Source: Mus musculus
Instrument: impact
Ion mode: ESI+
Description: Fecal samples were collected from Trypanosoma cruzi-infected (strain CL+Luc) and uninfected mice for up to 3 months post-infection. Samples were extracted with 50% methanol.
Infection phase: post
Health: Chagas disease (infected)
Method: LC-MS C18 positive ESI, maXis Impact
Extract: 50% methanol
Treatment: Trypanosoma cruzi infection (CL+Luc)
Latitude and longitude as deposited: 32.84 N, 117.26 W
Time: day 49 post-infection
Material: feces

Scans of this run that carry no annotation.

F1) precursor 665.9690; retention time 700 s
133.0900	531
157.1256	511
175.1357	406
177.1154	363
226.9549	981
409.2694	550
446.2888	629
467.3090	371
475.3094	600
475.8096	406
482.3198	534
490.3188	458
496.3315	570
504.3247	382
525.3522	546
533.3452	384
540.3568	526
548.3575	438
554.3795	418
569.3723	364
577.3816	372
591.3943	421
663.4425	628
663.6974	945
663.9427	473
664.1995	414
664.4445	439
665.9596	999

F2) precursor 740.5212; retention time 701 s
117.0953	49
175.1370	32
375.2373	28
380.2471	31
389.2525	35
402.2614	38
409.2695	45
431.2825	50
433.2779	41
438.2903	43
438.7914	27
447.2950	44
460.3041	46
467.3126	51
489.3247	63
491.3224	35
496.3324	35
505.3353	32
518.3458	38
525.3541	30
547.3663	28
563.3797	29
621.4202	29
665.4478	30
679.4607	34
723.4890	36
737.5027	52
740.5109	999

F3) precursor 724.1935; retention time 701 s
117.0948	816
175.1368	533
186.1272	354
313.2021	329
351.2285	324
380.2498	566
389.2520	694
409.2692	761
438.2914	678
438.7940	472
447.2940	829
467.3116	760
467.8144	431
496.3333	821
496.8348	372
505.3382	714
525.3531	516
525.8552	327
554.3734	369
563.3788	588
621.4211	692
679.4620	793
680.4651	324
706.1561	532
706.4875	445
720.8311	677
721.1622	999
721.4982	614

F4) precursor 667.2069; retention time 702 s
89.0636	36
117.0956	71
133.0894	41
175.1365	55
226.9532	60
380.2488	37
388.2483	37
410.2620	45
417.2651	38
424.2753	51
438.2888	47
446.2891	49
453.2917	44
467.3117	53
468.3022	36
475.3108	49
489.3249	38
496.3372	42
497.3248	37
525.3520	37
533.3503	53
554.3724	70
563.3758	39
569.3817	37
583.3940	44
591.3887	37
663.9519	52
667.1990	999

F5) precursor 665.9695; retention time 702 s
99.0861	265
117.0954	325
133.0901	261
175.1352	296
226.9544	693
388.2469	278
403.2501	258
409.2677	450
410.2600	335
417.2680	298
432.2777	254
446.2878	335
467.3112	299
467.8110	299
482.3096	249
496.3347	301
504.3312	330
505.3336	265
518.3471	257
525.3576	300
541.3548	285
554.3722	262
577.3712	269
591.3970	338
612.4188	340
621.4121	263
663.4387	338
665.9601	999

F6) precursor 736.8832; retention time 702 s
117.0955	826
157.1271	591
175.1371	808
375.2375	551
389.2532	558
402.2624	865
409.2703	771
431.2811	839
431.7826	582
433.2794	621
438.2914	959
447.2967	662
460.3033	999
460.8061	545
467.3121	962
467.8117	595
489.3218	957
491.3217	572
496.3334	768
505.3366	732
518.3451	789
525.3544	669
547.3643	664
549.3610	562
621.4186	521
665.4478	536
679.4622	677
723.4906	765

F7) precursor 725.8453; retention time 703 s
117.0950	46
175.1374	36
186.1278	35
313.2006	27
351.2289	27
380.2475	56
389.2521	53
409.2697	75
409.7723	43
438.2898	81
438.7907	41
447.2946	80
467.3106	85
467.8129	53
496.3319	77
496.8355	43
505.3356	59
525.3537	63
525.8539	29
554.3720	38
563.3773	47
583.3953	28
621.4213	50
679.4612	65
680.4655	27
706.1526	32
706.4844	36
725.8358	999

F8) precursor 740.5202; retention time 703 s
117.0945	38
175.1354	28
373.2414	34
380.2483	30
389.2539	35
402.2629	38
409.2673	38
431.2810	47
433.2780	32
438.2903	40
447.2945	40
460.3045	50
460.8062	26
467.3100	37
489.3227	40
491.3199	27
496.3338	44
505.3375	31
518.3464	33
518.8488	26
525.3530	24
547.3657	36
563.3779	24
665.4460	27
679.4598	35
723.4905	31
737.5050	43
740.5104	999

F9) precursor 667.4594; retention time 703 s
117.0946	263
175.1367	227
226.9528	334
417.2689	279
424.2711	215
431.2820	255
438.2884	215
446.2903	276
447.2888	259
453.2955	287
467.3120	250
475.3095	279
482.3109	320
489.3232	323
496.3271	294
496.8361	315
518.3456	243
525.3511	391
525.8514	244
526.3436	212
533.3524	362
535.3471	227
540.3611	218
548.3588	225
554.3773	281
569.3785	271
577.3790	255
665.9584	999

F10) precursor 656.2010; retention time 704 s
133.0896	871
157.1251	762
175.1367	857
226.9529	885
366.2350	722
374.2296	755
381.2419	691
391.2288	705
395.2531	741
424.2693	946
439.2780	811
446.2877	715
447.2824	648
461.2921	694
482.3249	666
504.3326	637
505.3253	627
507.3138	666
511.3389	857
525.3565	584
533.3429	698
548.3625	726
555.8650	620
562.3698	666
562.8754	588
583.4020	652
652.6896	843
652.9402	999

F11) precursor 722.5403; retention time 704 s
117.0951	576
157.1078	280
175.1362	553
186.1276	380
233.1774	335
313.1998	269
331.2115	274
351.2275	354
380.2487	631
389.2547	677
409.2698	886
409.7699	405
438.2896	999
438.7925	474
447.2945	851
467.3111	954
467.8124	457
496.3324	869
496.8346	363
505.3363	690
525.3547	733
525.8552	414
554.3759	524
554.8788	306
563.3781	603
583.3971	323
621.4174	708
679.4620	697

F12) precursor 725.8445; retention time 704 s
117.0951	43
175.1357	29
186.1276	36
351.2274	24
371.2430	25
380.2501	54
380.7504	24
389.2532	54
409.2694	76
409.7711	31
438.2902	88
438.7916	40
447.2949	79
467.3118	86
467.8123	46
496.3338	66
496.8348	43
505.3374	60
525.3538	58
525.8543	27
554.3748	34
554.8770	25
563.3793	54
583.3965	28
621.4190	48
679.4622	63
680.4663	25
725.8350	999

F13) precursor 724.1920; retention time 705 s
117.0953	593
157.1074	367
175.1365	565
186.1280	501
233.1771	315
351.2284	381
380.2478	588
389.2516	685
409.2693	844
409.7713	361
438.2899	977
438.7911	478
447.2950	999
467.3122	916
467.8136	478
496.3333	786
496.8347	524
505.3356	832
525.3533	726
525.8539	359
554.3743	532
554.8762	278
563.3788	640
564.3825	316
583.3975	329
621.4186	646
679.4614	869
680.4655	349

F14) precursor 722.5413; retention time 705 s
117.0950	531
157.1261	257
175.1365	411
186.1282	264
233.1779	257
313.2009	296
351.2283	275
380.2478	696
380.7513	262
389.2532	608
409.2703	770
409.7720	352
438.2900	985
438.7928	460
447.2961	766
467.3126	999
467.8129	423
496.3340	856
496.8347	469
505.3370	599
525.3539	631
525.8571	344
554.3754	437
554.8733	302
563.3774	537
583.3974	328
621.4190	589
679.4617	756

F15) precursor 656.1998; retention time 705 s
117.0967	30
133.0894	36
175.1362	49
347.2056	39
380.2510	35
402.2617	34
409.2690	33
417.2647	43
438.2839	30
439.2870	52
446.2897	47
447.2882	30
453.2940	41
461.2936	47
475.3029	31
482.3127	47
489.3196	34
525.3579	38
526.3428	59
533.8521	43
540.3603	47
548.3601	30
555.3755	41
562.3730	33
577.3847	33
598.3962	42
621.4164	34
656.1920	999

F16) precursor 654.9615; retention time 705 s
115.0802	637
117.0954	541
177.1163	574
226.9560	903
410.2583	523
417.2613	637
424.2784	766
438.2860	562
446.2911	769
447.2859	577
453.8035	583
468.2951	631
475.3032	688
482.3142	550
482.8207	661
490.3182	640
497.3199	631
511.3356	963
519.3369	667
525.3553	664
540.3596	515
569.3831	819
584.3941	652
651.4470	757
652.1829	682
652.4429	999
652.6841	787
652.9446	622

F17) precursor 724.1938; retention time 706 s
117.0954	608
175.1367	454
186.1270	302
233.1782	375
313.2010	387
351.2283	396
371.2434	314
380.2479	596
389.2525	736
409.2689	808
409.7709	399
438.2900	999
438.7922	380
447.2950	811
467.3108	895
467.8133	478
496.3324	864
496.8358	367
505.3365	871
525.3524	589
525.8560	332
554.3732	489
554.8732	299
563.3778	695
583.3959	295
621.4199	711
679.4603	811
680.4626	346

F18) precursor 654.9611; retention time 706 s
117.0959	800
175.1349	745
226.9540	827
389.2452	699
395.2518	843
403.2535	835
405.2430	695
417.2729	706
424.2736	960
438.2867	738
438.7863	695
439.2810	870
447.2874	823
453.2985	718
482.3172	944
504.3253	675
505.3320	937
511.3390	999
533.3510	898
555.3694	702
562.3738	691
579.3771	745
583.3929	948
591.8907	749
651.4363	695
651.9412	788
652.4396	901
652.7061	761

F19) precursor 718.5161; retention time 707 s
99.0851	283
115.0789	374
117.0948	861
157.1080	304
175.1363	631
186.1273	478
233.1766	416
371.2423	303
380.2478	476
389.2515	694
409.2706	680
438.2923	768
438.7918	315
447.2930	999
467.3115	755
467.8130	297
496.3329	546
496.8326	289
505.3356	744
525.3533	532
554.3783	359
563.3798	670
621.4182	659
679.4636	681
680.4640	282
714.9816	541
715.2313	353
715.4794	350

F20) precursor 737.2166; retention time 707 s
117.0949	727
175.1362	516
233.1783	418
373.2401	581
375.2384	565
380.2477	483
389.2530	503
402.2617	767
409.2696	741
431.2814	904
433.2802	554
438.2872	718
447.2943	665
460.3036	760
467.3092	999
489.3224	860
489.8231	477
496.3328	458
505.3374	522
518.3461	637
525.3528	642
547.3680	502
549.3632	515
563.3752	542
621.4227	601
665.4435	553
679.4600	517
723.4885	506

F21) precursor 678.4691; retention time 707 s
87.0494	254
117.0943	388
133.0894	295
375.2216	350
380.2496	714
402.2672	248
409.2706	304
431.2843	282
438.2928	459
447.2934	363
467.3049	347
468.3065	289
489.3302	367
491.3087	308
496.3319	604
496.8399	257
525.3544	543
525.8549	390
526.3484	243
547.3636	611
554.3712	313
563.3718	311
583.3967	238
583.8979	286
611.3589	254
665.4395	328
669.4058	339
676.9635	999

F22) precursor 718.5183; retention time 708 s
87.0484	281
99.0839	310
117.0942	763
157.1250	419
175.1354	718
186.1260	395
233.1772	396
313.1994	279
380.2472	586
389.2523	733
409.2665	807
438.2884	999
438.7895	298
447.2923	950
467.3107	959
467.8127	360
496.3294	828
505.3343	916
525.3504	518
525.8531	281
554.3727	388
563.3751	913
583.3924	290
612.4138	346
621.4203	729
679.4584	936
714.9763	637
715.2318	372

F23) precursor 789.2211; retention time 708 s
115.0774	523
117.0941	716
157.1241	703
175.1350	770
380.2453	586
388.2442	598
409.2679	599
417.2665	566
438.2866	837
446.2810	864
447.2893	627
467.3086	897
475.3070	721
475.8083	644
496.3335	633
504.3288	877
505.3350	632
525.3503	623
533.3464	694
562.3640	626
563.3741	711
621.4154	627
679.4550	636
725.8311	572
737.4998	963
740.1728	720
740.5061	999
740.8416	553

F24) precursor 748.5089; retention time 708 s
725.4978	965
725.8314	999
726.1649	731
726.4993	368
726.8369	154
727.1722	52
744.8293	81
745.1784	115
745.5106	105
745.8351	44
746.1650	46

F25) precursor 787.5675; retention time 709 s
117.0935	868
133.0886	592
157.1241	778
175.1353	894
186.1279	797
233.1772	763
388.2447	999
389.2538	641
409.2670	577
417.2629	651
417.7679	504
438.2870	577
446.2827	972
447.2870	594
460.3051	495
467.3083	866
475.3029	906
496.3361	811
504.3261	697
562.3700	651
563.3785	500
621.4167	756
679.4565	908
725.4930	685
737.4924	611
740.1799	893
740.5069	843
753.4954	544

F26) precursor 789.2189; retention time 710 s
99.0851	999
117.0943	725
157.1238	638
175.1353	634
186.1285	517
388.2397	658
409.2693	912
417.2622	697
438.2902	753
446.2859	859
447.2899	934
467.3065	566
475.3028	872
496.3297	644
504.3232	798
525.8554	584
533.3475	869
562.3679	726
591.3934	604
621.4132	591
679.4539	837
725.4907	560
725.8362	690
737.4998	676
740.1801	731
740.5071	951
740.8351	595
753.4969	544

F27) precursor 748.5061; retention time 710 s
725.4958	891
725.8294	999
726.1654	781
726.4979	366
726.8356	164
727.1705	55
744.8365	119
745.1780	166
745.5092	101
745.8420	71
746.1770	42

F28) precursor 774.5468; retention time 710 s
99.0847	213
117.0933	278
175.1345	224
186.1259	212
226.9527	222
380.2452	197
389.2502	297
395.2485	235
409.2672	283
424.2720	241
438.2865	303
447.2888	235
453.2936	369
453.7917	208
460.3034	202
467.3102	301
477.3029	221
482.3116	242
511.3334	239
540.3544	218
569.3767	207
598.3962	190
621.4163	207
725.4977	689
725.8322	999
726.1642	616
726.5000	261
737.5034	226

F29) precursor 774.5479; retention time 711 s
117.0950	252
175.1350	293
380.2451	260
389.2501	199
395.2496	226
409.2696	307
419.2625	192
424.2744	297
438.2872	404
447.2888	183
453.2936	285
467.3072	374
482.3147	397
496.3256	261
496.8320	196
505.3313	272
511.3309	250
511.8402	199
525.3577	210
535.3427	187
540.8544	257
569.3777	232
725.4930	807
725.8278	999
726.1630	395
726.4987	284
737.5018	311
767.5089	309

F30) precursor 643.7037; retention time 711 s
117.0949	270
389.2525	289
417.2681	229
424.2641	253
431.2745	239
431.7788	246
432.2690	260
439.2834	239
467.3027	429
467.8112	234
475.8095	255
482.3154	246
496.3322	261
497.3186	232
504.3248	253
511.3301	237
518.3385	263
525.3450	275
526.8436	284
540.3553	261
548.8589	232
569.8762	230
583.3918	360
605.4151	232
640.4064	852
640.9100	999
641.4224	604
641.9304	417

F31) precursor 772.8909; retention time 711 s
117.0943	478
157.1236	256
175.1355	309
233.1752	247
380.2450	247
389.2500	307
395.2481	324
409.2635	340
419.2580	297
424.2718	426
438.2908	378
447.2934	319
453.2940	530
467.3097	288
477.2956	263
482.3144	355
511.3359	289
540.3502	313
563.3747	273
621.4184	329
679.4605	307
709.4681	313
725.4975	846
725.8323	999
726.1633	704
726.4985	469
737.5027	423
767.5092	269

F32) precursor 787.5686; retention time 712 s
99.0838	418
115.0785	594
117.0941	984
157.1264	874
175.1360	864
186.1269	492
388.2431	932
409.2684	494
417.2653	999
438.2869	763
446.2863	687
447.2902	830
467.3116	545
475.3075	770
496.3279	772
504.3288	794
505.3323	870
525.8534	440
533.3478	674
562.3685	509
621.4166	534
679.4510	848
695.4456	461
725.8394	512
737.4968	667
740.5122	507
753.4935	534
785.5129	565

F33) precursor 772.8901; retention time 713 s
117.0949	821
157.1259	468
175.1358	630
233.1750	395
366.2314	309
389.2532	427
395.2510	579
409.2717	344
419.2631	458
424.2748	414
438.2899	318
447.2953	485
453.2945	499
467.3068	461
482.3130	474
482.8140	379
505.3357	332
511.3346	396
540.3593	357
569.3771	318
679.4610	429
709.4702	368
725.4965	999
725.8325	936
726.1656	873
726.5007	436
737.4998	615
767.5138	482

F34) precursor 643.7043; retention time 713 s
380.2544	355
395.2537	313
396.7419	273
402.2593	273
409.2719	516
417.2598	283
431.2799	275
435.2843	338
438.2898	472
447.2889	317
453.2965	315
454.2859	418
460.3022	395
467.3029	304
467.8063	300
468.3068	298
504.3344	302
512.3360	311
518.3389	271
525.3541	558
526.3545	340
541.3475	298
570.3674	277
583.3866	292
621.4140	476
640.4089	879
640.9144	999
641.4209	838

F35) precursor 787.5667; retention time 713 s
99.0840	675
117.0936	710
157.1234	856
389.2527	836
405.2471	728
417.2603	700
438.2934	805
446.2878	815
447.2917	984
463.2885	789
467.3085	708
475.3091	999
482.3175	716
504.3242	772
505.3293	856
511.3332	639
525.3521	815
540.3563	754
554.3706	787
562.3722	848
563.3782	846
591.3876	795
679.4555	657
725.5012	629
725.8318	894
737.5046	863
784.5200	652
785.5193	807

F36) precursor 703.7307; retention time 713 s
99.0849	240
115.0805	235
117.0950	338
133.0890	265
157.1264	311
158.9679	248
175.1375	266
226.9541	999
374.2266	237
417.7700	276
424.2729	400
438.2875	210
439.2829	247
447.2895	348
461.2903	217
504.3277	231
505.3244	348
519.3376	255
525.3589	222
562.3652	270
563.3691	275
569.3746	211
591.3925	256
598.4070	215
621.4068	241
628.4193	207
700.2209	269
700.4713	302

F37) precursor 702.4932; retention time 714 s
117.0953	699
133.0905	364
158.9707	263
166.0933	241
226.9541	999
233.1756	270
313.1990	260
389.2511	402
393.2527	263
409.2667	300
447.2956	335
467.3018	231
475.3072	270
496.3305	457
505.3319	338
519.3312	255
525.3481	288
562.3628	244
584.3869	295
592.3906	316
635.4291	225
679.4475	249
681.7042	256
698.9551	564
699.4669	411
699.9601	525
700.2106	267
700.4625	352

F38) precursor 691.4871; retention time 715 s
115.0783	255
117.0953	326
157.1261	255
158.9672	247
216.9248	326
226.9515	282
374.2351	266
380.2424	271
389.2487	247
409.2623	268
435.2611	260
438.2918	310
439.2771	321
446.2841	329
497.8205	252
505.3373	314
526.3444	343
541.3506	260
554.3660	404
562.3782	273
577.3795	266
613.4026	366
628.4124	252
679.4461	271
688.9626	415
689.2054	840
689.4526	999
689.7199	420

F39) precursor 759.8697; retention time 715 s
117.0947	602
175.1371	677
186.1264	432
380.2504	456
389.2541	449
402.2629	428
409.2709	706
431.2777	749
433.2736	480
438.2889	798
447.2919	591
460.3065	894
467.3128	797
489.3266	707
489.8233	453
496.3276	626
518.3411	486
518.8441	572
525.3491	534
547.3630	511
563.3766	598
576.3830	416
621.4165	462
665.4429	400
723.4906	531
740.1727	921
740.5070	999
740.8451	472

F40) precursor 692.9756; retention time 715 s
87.0497	454
99.0844	454
133.0904	477
175.1362	566
226.9554	734
417.2593	766
446.2852	475
461.2904	634
467.3074	475
468.2947	569
475.3084	745
496.3281	550
497.3168	472
504.3315	622
526.3454	619
533.3566	472
533.8513	648
541.3519	464
555.3653	616
563.3672	695
583.3883	564
599.3970	543
628.4160	548
670.9606	467
678.2100	446
689.4587	553
689.7200	684
691.4634	999

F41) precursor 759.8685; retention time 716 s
117.0945	735
157.1248	426
175.1357	378
179.1190	366
375.2347	363
380.2473	472
389.2509	454
402.2592	496
409.2680	506
431.2807	760
433.2759	470
438.2880	675
447.2973	555
460.3018	999
467.3106	602
489.3217	595
489.8229	477
496.3351	594
496.8333	430
505.3337	596
518.3435	604
547.3636	472
621.4154	374
665.4429	427
679.4571	418
723.4908	533
737.5005	690
740.5079	478

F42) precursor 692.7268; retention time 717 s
99.0850	725
117.0952	832
175.1333	999
216.9253	691
226.9536	886
333.1888	674
389.2484	948
410.2582	951
417.2581	657
431.2775	931
432.2672	766
438.2849	807
439.2766	684
453.2923	893
468.3004	965
475.3060	674
497.3209	886
504.3237	992
511.3388	718
526.3434	763
554.3723	979
555.3655	715
569.3766	876
570.8696	695
613.4137	913
679.4493	845
689.2057	849
689.4515	893

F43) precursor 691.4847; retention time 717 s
99.0841	411
117.0940	809
133.0888	426
175.1352	504
226.9515	409
389.2472	384
432.2794	460
446.2893	468
461.2934	455
468.3040	400
491.3159	386
504.3254	560
512.3210	386
526.8397	381
533.3494	659
540.3521	377
548.3569	373
554.3672	510
569.3834	500
583.3878	386
591.8984	525
621.4097	548
671.2005	405
679.4517	420
681.4407	517
688.9581	793
689.2149	999
689.4572	919

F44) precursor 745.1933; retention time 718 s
157.1068	124
175.1340	159
186.1237	129
351.2272	131
380.2473	172
389.2501	227
409.2658	281
409.7660	124
438.2883	276
438.7888	154
447.2924	235
467.3090	297
467.8127	124
496.3324	247
496.8310	154
505.3352	123
525.3514	184
525.8538	153
554.3727	179
563.3741	175
621.4140	167
679.4627	170
725.4969	982
725.8316	999
726.1660	684
726.4990	325
726.8369	124
737.4988	252

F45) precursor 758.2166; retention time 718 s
117.0942	999
157.1258	479
175.1374	634
186.1276	592
233.1768	534
380.2472	615
389.2504	589
402.2603	566
409.2686	678
431.2798	608
433.2782	482
438.2897	992
447.2892	558
460.3021	627
467.3096	797
489.3211	604
489.8219	464
496.3316	792
518.3439	901
525.3488	510
547.3610	502
563.3776	502
576.3865	448
621.4083	527
679.4608	694
723.4840	535
737.5030	558
756.4940	485

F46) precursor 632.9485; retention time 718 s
158.9669	450
226.9533	999
389.2472	289
403.2532	176
403.7467	180
409.2645	188
431.2747	297
438.2858	204
439.2814	261
447.2900	228
460.8047	227
461.2884	215
467.3080	320
467.8158	228
482.3080	196
489.3199	352
490.3182	231
496.3358	261
525.8498	198
526.3479	234
540.3553	192
547.3684	202
554.3719	254
577.8773	180
583.3970	256
584.3859	186
612.4098	185
631.4003	549

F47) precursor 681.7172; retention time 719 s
89.0644	359
117.0944	408
133.0889	376
388.2429	396
395.2492	825
410.2589	528
424.2714	445
439.2715	398
446.2895	417
468.3054	458
475.3011	522
497.3182	633
504.3330	445
519.3284	419
525.3449	389
526.3493	406
541.3488	533
555.3613	408
584.3884	413
584.8857	357
591.3872	533
606.3953	376
667.1916	423
667.4401	483
678.2095	532
678.4535	999
678.9537	518
679.4482	379

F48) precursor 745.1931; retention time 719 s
117.0945	269
175.1351	213
186.1271	201
233.1760	192
380.2482	301
389.2523	298
409.2678	466
409.7713	183
438.2885	509
438.7910	331
447.2926	496
467.3085	676
467.8112	342
496.3333	509
496.8306	224
505.3338	323
525.3500	364
525.8545	228
554.3735	262
554.8738	220
563.3738	323
621.4187	366
679.4601	304
725.4976	856
725.8334	999
726.1670	682
726.5002	297
737.5010	389

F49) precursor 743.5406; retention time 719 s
117.0951	261
175.1343	260
186.1251	194
233.1786	229
409.2639	300
438.2916	346
438.7937	240
447.2941	338
467.3099	359
467.8106	227
496.3324	506
505.3340	434
525.3514	287
525.8523	226
554.3702	240
563.3759	283
621.4166	380
679.4558	331
725.4968	577
725.8351	753
726.1666	293
737.5005	324
739.9867	217
740.1749	502
740.2487	209
740.5051	999
740.8438	482
741.1768	280

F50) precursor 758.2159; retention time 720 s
117.0940	763
157.1250	439
233.1778	400
380.2468	437
389.2503	591
402.2610	549
409.2663	480
431.2782	766
433.2769	601
438.2888	639
447.2932	574
460.3003	618
467.3133	609
467.8092	405
489.3225	999
491.3194	553
496.3310	690
505.3307	571
518.3416	585
525.8561	419
563.3740	440
576.3900	446
607.4037	414
621.4158	432
665.4437	458
679.4578	543
723.4888	444
737.4996	749

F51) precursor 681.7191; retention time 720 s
89.0644	392
99.0859	397
117.0950	623
133.0908	458
175.1360	476
381.2392	576
391.2319	491
403.2492	489
417.2611	572
419.2581	460
431.2738	419
438.2850	409
439.2791	519
446.2848	474
468.2993	433
475.3029	449
482.3205	484
497.3218	460
519.3337	403
540.3557	513
563.3723	489
599.4006	409
628.4105	499
657.4244	423
678.1989	683
678.4468	999
678.7076	456
679.4573	529
